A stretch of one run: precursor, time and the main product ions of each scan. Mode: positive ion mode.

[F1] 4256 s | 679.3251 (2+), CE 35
ProductMz	1069.0378	907.2666	554.4647	923.2155	854.7883	537.4510	1019.0362	625.4332	1049.0774	567.5694	605.9790	549.3220	1208.4625	430.3134	924.7641	642.5284	293.5385	614.4058	662.7404	730.7839
I	100	54	53	45	44	27	26	25	25	19	19	18	18	15	12	11	11	10	8	8

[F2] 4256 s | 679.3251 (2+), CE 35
ProductMz	606.0805	1069.3113	1049.0815	922.9372	288.9730	427.9509	549.4772	662.2210	516.1105	564.0802	291.2705	605.0836	1049.7740	518.9005	681.2841	443.9789
I	100	94	80	53	42	40	23	22	20	17	16	15	10	10	10	8

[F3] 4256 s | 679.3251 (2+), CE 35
ProductMz	606.4958	1050.2557	874.1667	419.6595	805.2364	1069.3079	618.7964	598.7191	1049.2502	525.4641	747.2149	793.2047	1070.9336	873.4400	514.5448	1157.5442	511.5266	660.6237	322.3197	923.6577	688.9960	661.5187
I	100	61	27	23	22	20	20	19	19	17	14	13	12	12	11	11	10	10	9	9	9	9

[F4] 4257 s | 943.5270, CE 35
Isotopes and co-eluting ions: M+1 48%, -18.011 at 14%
ProductMz	925.5248	907.4457	737.4125	286.3162	785.3891	422.9916	759.7424	871.0460	543.2948	723.7537	821.4390
I	100	68	59	47	38	35	35	31	31	24	19

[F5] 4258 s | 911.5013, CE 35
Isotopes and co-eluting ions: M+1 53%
ProductMz	777.1988	779.2335	735.4982	313.3518	816.5410	893.4202	835.4515	423.7238	865.5058	439.4137	383.1390	545.1257	305.9991	852.9495	814.6963
I	100	84	81	65	63	47	47	44	42	33	26	25	23	22	18

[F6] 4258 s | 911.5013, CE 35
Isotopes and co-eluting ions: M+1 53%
ProductMz	894.4719	538.0390	834.5208	711.3321	875.9333	351.2896	594.2172	370.9202	716.5125	531.6408
I	100	43	30	27	27	22	22	21	13	13

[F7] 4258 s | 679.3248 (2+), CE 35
ProductMz	606.0620	1049.0913	923.1397	873.2271	515.8803	1069.1230	597.6403	428.2040	1031.1368	719.6429	525.0786	491.4780	855.3080	509.8819	269.0797	419.0541	607.0755	907.3388	872.4634	615.1752	551.5234	661.1951
I	100	81	40	39	35	20	14	14	12	12	9	7	7	7	6	5	5	5	5	4	4	4

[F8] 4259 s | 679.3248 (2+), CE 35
ProductMz	1050.1045	516.5671	874.3550	873.2424	598.3441	1070.2288	617.5833	507.0480	308.7502	856.2709	1020.1765	428.8152	606.8242	206.1882	588.1785	483.6562	1069.2249	744.1623	907.9672	848.3670	615.7527	924.1270
I	100	70	50	39	38	36	26	21	20	18	15	15	14	12	11	9	9	9	8	7	7	6

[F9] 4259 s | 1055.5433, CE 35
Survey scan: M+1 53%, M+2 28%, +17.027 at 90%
ProductMz	522.2502
I	100

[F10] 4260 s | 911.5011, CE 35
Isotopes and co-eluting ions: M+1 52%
ProductMz	753.8480	842.4152	833.5027	438.9864	893.1440	874.2127	771.7270	774.8915	381.3370	668.7537	314.1879	875.5557	423.3403	603.0978	427.3762	248.7215
I	100	95	92	91	78	69	62	51	48	39	39	38	36	36	35	18

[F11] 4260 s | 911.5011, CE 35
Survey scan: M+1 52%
ProductMz	894.1716	834.7556	368.7992	840.2963	894.8698	816.6204	858.9365	852.7070
I	100	30	30	21	20	12	9	8

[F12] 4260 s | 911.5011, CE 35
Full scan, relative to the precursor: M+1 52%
ProductMz	717.6539	457.8397	794.5615	754.7563	834.4824	816.5948	700.4146	677.3250	606.7450
I	100	73	61	40	32	31	28	17	12

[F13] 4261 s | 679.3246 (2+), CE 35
ProductMz	606.2169	873.3726	1050.0909	518.1744	516.2374	1069.9974	516.8954	874.4221	567.3309	498.8926	428.7161	311.4578	417.3896	1325.4639	494.4451	725.1393	924.0219	419.7906	357.0453	228.9887	1070.6357	419.1093
I	100	76	64	49	47	30	25	23	20	18	14	13	13	12	12	11	11	11	11	10	10	9

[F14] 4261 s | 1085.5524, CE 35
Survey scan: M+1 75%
ProductMz	964.4666	900.4850	735.6261	905.6241
I	100	79	45	40

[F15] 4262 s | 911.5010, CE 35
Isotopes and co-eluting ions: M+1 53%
ProductMz	639.5549	798.6066	774.7255	894.5251	794.6243	483.9111	807.4478	816.7664
I	100	98	82	75	71	60	60	38

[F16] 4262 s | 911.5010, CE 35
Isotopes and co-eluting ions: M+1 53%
ProductMz	834.7357	894.7509	369.4451	816.6371	876.8427	817.9581	759.0338	854.4171	506.5065	894.1011
I	100	67	53	51	25	21	16	16	15	12

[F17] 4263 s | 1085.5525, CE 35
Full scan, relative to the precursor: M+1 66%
ProductMz	951.5845	971.7765	900.7620	400.9809	904.1580	661.7881
I	100	71	49	27	27	23

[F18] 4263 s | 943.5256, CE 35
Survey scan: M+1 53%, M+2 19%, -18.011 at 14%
ProductMz	661.5745	616.9388	925.6041	543.2758	885.6483	690.5283
I	100	52	48	35	27	13

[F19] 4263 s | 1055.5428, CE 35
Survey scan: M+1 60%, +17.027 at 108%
ProductMz	363.3472	880.8196
I	100	67

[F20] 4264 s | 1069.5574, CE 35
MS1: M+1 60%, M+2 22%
ProductMz	965.5333	983.6357	887.2654	857.4719	945.1586	595.2729
I	100	78	66	57	19	17

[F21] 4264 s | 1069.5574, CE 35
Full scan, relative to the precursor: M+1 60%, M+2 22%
ProductMz	924.2498	894.4015	1035.0909	375.5580
I	100	53	12	11

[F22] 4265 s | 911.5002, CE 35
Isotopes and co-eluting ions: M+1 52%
ProductMz	895.5630	834.6118	425.3026	816.4488	716.9393	281.3094	817.5499	850.6185	876.6742	894.5460	799.5295	867.5151
I	100	93	60	36	31	30	22	22	21	10	10	6

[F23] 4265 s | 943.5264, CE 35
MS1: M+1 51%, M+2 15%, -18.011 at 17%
ProductMz	605.1031	796.8882	797.7243	599.2278	665.7315	924.9178	441.1437	543.3065	297.9999	906.6520	781.1301
I	100	86	58	53	51	48	43	41	28	27	23

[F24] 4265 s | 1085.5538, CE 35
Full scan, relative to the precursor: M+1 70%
ProductMz	882.7659	949.2194	313.5783	801.3912
I	100	44	40	38

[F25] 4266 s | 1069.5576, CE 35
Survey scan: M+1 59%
ProductMz	464.5247	990.8689	621.8737	1034.3618	490.8834
I	100	86	75	44	29

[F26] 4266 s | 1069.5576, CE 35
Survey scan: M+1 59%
ProductMz	1051.8470	677.4540	298.1164
I	100	71	33

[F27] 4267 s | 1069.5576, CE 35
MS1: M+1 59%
ProductMz	1017.1577	1052.5344	740.7348	856.8186	957.7794	952.7637	876.6301	1034.7006	912.7578	866.4916	716.6676	860.2941
I	100	85	84	78	46	43	42	41	28	23	18	13

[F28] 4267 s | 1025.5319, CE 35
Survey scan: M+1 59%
ProductMz	377.7629	926.4482	989.1364
I	100	53	46

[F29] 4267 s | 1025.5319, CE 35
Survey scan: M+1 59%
ProductMz	731.5853	999.0620	747.7061	968.5964
I	100	84	46	36

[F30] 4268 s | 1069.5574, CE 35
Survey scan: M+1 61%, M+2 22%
ProductMz	905.4863	701.2397	712.9065	753.2694	448.4640
I	100	55	35	21	18

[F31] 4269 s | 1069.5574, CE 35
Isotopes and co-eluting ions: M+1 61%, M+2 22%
ProductMz	1016.4556	834.9930
I	100	72

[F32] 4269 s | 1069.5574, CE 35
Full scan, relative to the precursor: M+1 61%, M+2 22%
ProductMz	930.2908	1052.4546	975.5828	874.4954	776.7644	862.9115	992.8174	856.7731	1035.7870	952.5729	1053.5399	663.4763	695.5439
I	100	75	52	32	30	29	21	20	15	15	13	10	7

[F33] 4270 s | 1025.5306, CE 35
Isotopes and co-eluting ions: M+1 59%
ProductMz	865.6060	574.6407	500.6686	747.1301
I	100	95	63	53

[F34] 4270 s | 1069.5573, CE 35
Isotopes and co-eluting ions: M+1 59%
ProductMz	934.6680	975.0796	1053.8427	817.4028	488.9760	1012.9827	913.7290	952.2709	1027.8378	1034.8809	1016.5437	858.4215	821.9197	638.6456	780.4976	875.5521
I	100	89	71	61	57	54	52	51	51	48	47	34	34	25	19	12

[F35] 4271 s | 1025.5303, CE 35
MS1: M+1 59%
ProductMz	608.9966	858.4445	636.2368	475.3073
I	100	85	71	70

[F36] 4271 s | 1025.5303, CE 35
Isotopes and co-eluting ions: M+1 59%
ProductMz	580.4423	983.7919	791.0618	810.7965	842.0862
I	100	95	70	46	17

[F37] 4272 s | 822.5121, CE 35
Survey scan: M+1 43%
ProductMz	686.3504	804.3362	668.5252	786.3757	586.4771	546.3609	768.4466	704.5403	628.5742	646.4315	664.4496	645.6704	650.4594	663.7040	545.2913	750.5984	627.4517	423.4755	722.3795	523.3466	269.2627	480.7775
I	100	86	70	66	64	53	41	27	19	19	18	14	13	12	10	10	7	5	4	4	3	3

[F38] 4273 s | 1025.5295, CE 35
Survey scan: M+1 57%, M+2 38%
ProductMz	1013.4041
I	100

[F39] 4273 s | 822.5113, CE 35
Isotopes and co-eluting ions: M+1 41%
ProductMz	686.4728	804.4641	786.4200	668.4722	586.4257	768.4941	546.4688	704.5059	664.3748	646.3893	545.6898	628.3983	650.4329	505.8046	645.7527	750.3923	703.8950	627.3290	722.3181	423.3947	563.0913	437.1074
I	100	96	80	77	59	56	54	38	38	33	23	20	17	13	13	11	11	8	7	5	5	4

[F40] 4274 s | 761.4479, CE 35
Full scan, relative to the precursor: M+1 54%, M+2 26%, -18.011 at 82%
ProductMz	640.3270	720.1119	517.3133	740.4220	723.0068	725.4825	605.2902	487.3065	645.5104	742.8734	715.2442	744.7570
I	100	65	39	34	33	30	28	20	17	17	17	16

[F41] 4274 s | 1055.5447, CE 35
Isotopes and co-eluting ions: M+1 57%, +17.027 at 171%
ProductMz	1001.5684	1016.2451
I	100	24

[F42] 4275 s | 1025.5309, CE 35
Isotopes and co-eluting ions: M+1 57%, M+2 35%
ProductMz	832.5391	875.4755	336.2330	275.1846
I	100	67	44	37

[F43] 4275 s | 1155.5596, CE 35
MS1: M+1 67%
ProductMz	385.0208	880.1973	876.7042
I	100	46	42

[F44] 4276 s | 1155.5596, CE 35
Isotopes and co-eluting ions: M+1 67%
ProductMz	651.3862	708.3709	940.8615	1010.6851
I	100	70	64	38

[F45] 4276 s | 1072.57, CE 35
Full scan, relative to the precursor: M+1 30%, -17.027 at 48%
ProductMz	564.5538	993.6459	1070.5408	325.0313	517.4352	592.8284
I	100	90	64	46	33	31

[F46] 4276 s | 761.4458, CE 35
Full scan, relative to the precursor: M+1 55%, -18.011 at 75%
ProductMz	621.4971	281.1854	298.4984	597.2940
I	100	81	67	22

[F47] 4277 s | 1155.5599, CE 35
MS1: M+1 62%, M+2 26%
ProductMz	1089.9763	952.8142	702.7783
I	100	54	43

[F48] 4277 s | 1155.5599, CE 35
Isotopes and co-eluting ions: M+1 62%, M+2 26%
ProductMz	971.8955	1143.9182	1009.2893
I	100	28	25

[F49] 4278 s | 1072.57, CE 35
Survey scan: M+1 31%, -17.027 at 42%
ProductMz	991.1584	891.4015	368.7968	617.2238	1007.1100	360.2483	300.9418
I	100	37	29	26	23	15	14

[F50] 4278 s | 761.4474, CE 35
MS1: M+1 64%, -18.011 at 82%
ProductMz	744.4351	734.0721	640.2356	232.0702	269.2414
I	100	66	51	40	28

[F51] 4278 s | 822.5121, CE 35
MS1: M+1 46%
ProductMz	586.4751	804.4465	668.1333	546.1877	768.5697	704.5389	786.4175	686.6960	645.9939	664.2808	646.7166	750.4080	628.2627	668.7863	553.6146	505.2931	604.3483	722.4722	654.6328	546.8313	772.7239	445.5421
I	100	99	73	73	54	52	43	43	35	33	32	26	17	14	11	11	11	10	8	6	5	5

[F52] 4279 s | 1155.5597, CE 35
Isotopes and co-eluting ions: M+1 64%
ProductMz	1054.2357	781.5659	742.2190
I	100	57	29

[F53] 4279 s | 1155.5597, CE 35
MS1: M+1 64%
ProductMz	965.5779	819.5040	438.4262	634.4958
I	100	29	26	20

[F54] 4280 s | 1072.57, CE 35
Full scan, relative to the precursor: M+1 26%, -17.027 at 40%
ProductMz	1035.5042	691.6348	1053.4957	993.7888	725.2529	917.8638	995.1594	578.1881	913.5380	651.5483	321.1378	406.6888	826.8074
I	100	90	79	73	63	56	50	48	36	29	27	25	21

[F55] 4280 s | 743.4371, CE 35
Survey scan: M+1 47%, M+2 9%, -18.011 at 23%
ProductMz	599.4879	554.9315	567.6929	583.7181	405.4946	707.9927	706.4046	723.6545	725.4546	581.2367	421.1874	194.9186	731.2177	392.8850	423.4637	277.3065	357.3984	362.0060	557.5676
I	100	32	31	31	31	27	27	26	23	17	15	14	13	13	12	10	8	7	7

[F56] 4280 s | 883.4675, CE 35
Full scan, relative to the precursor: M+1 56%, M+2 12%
ProductMz	821.1699	441.5392	864.7687	599.2866	423.7274	469.4784	506.1960	849.2906	423.1217	349.2210	481.4752	617.1067	609.6802	563.8524	847.5944	724.5207
I	100	28	20	20	15	11	11	9	7	7	6	5	5	4	3	3

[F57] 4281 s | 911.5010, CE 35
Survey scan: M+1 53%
ProductMz	893.4424	764.6325	581.1826	786.5688	797.4326	779.5047	344.0747
I	100	31	30	23	18	13	9

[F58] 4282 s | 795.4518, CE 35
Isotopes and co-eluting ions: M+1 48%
ProductMz	597.3098	439.2062	421.3723	614.8882	579.2950	777.0667	694.4082	615.5577
I	100	69	21	15	11	6	4	3

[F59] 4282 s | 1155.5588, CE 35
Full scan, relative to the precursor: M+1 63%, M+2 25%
ProductMz	792.3153	965.5105	1125.0811	852.4952
I	100	43	40	16

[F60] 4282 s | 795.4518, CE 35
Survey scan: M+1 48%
ProductMz	598.3379	440.2332	439.3228	597.3540	422.3638	616.1435	421.3353	615.0089	580.1841	351.2844	286.1896	458.0858	324.9108	455.8586	382.4384	245.1556	409.3962	365.3319
I	100	81	67	46	29	22	21	14	8	8	6	4	4	3	3	3	3	3

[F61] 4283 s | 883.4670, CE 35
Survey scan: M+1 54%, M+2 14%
ProductMz	441.2437	821.0651	847.3029	423.3802	617.0110	599.4575	603.8728	821.7178	560.2129	581.1220	865.6965	350.9863	723.4089	563.4172	828.5133	383.3045	864.9548	230.1939	469.4207	627.4004
I	100	92	66	43	38	36	23	20	16	15	13	12	10	9	8	8	7	6	5	4

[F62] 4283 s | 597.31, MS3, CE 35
ProductMz	421.4259	579.4266	431.3748	245.2786	419.3130	439.5438	269.4988	403.3088	373.2977	305.2989	445.3806	561.6686	377.3656	311.2462	170.9967	205.4878	365.2199	505.8184	323.3006	349.4052	363.3642	339.4854
I	100	56	37	25	22	21	18	17	16	16	15	12	12	12	12	10	10	10	8	7	7	7

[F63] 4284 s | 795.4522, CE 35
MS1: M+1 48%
ProductMz	597.2538	439.3683	421.3922	614.8775	381.3392	245.1387	615.6802	597.8704	285.3012
I	100	76	30	15	8	4	4	3	3

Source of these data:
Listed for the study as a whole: food metagenome, blank sample
MS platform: LTQ-FT (Thermo Fisher Scientific)
Sample: food: Tofu; organism: food metagenome
Study: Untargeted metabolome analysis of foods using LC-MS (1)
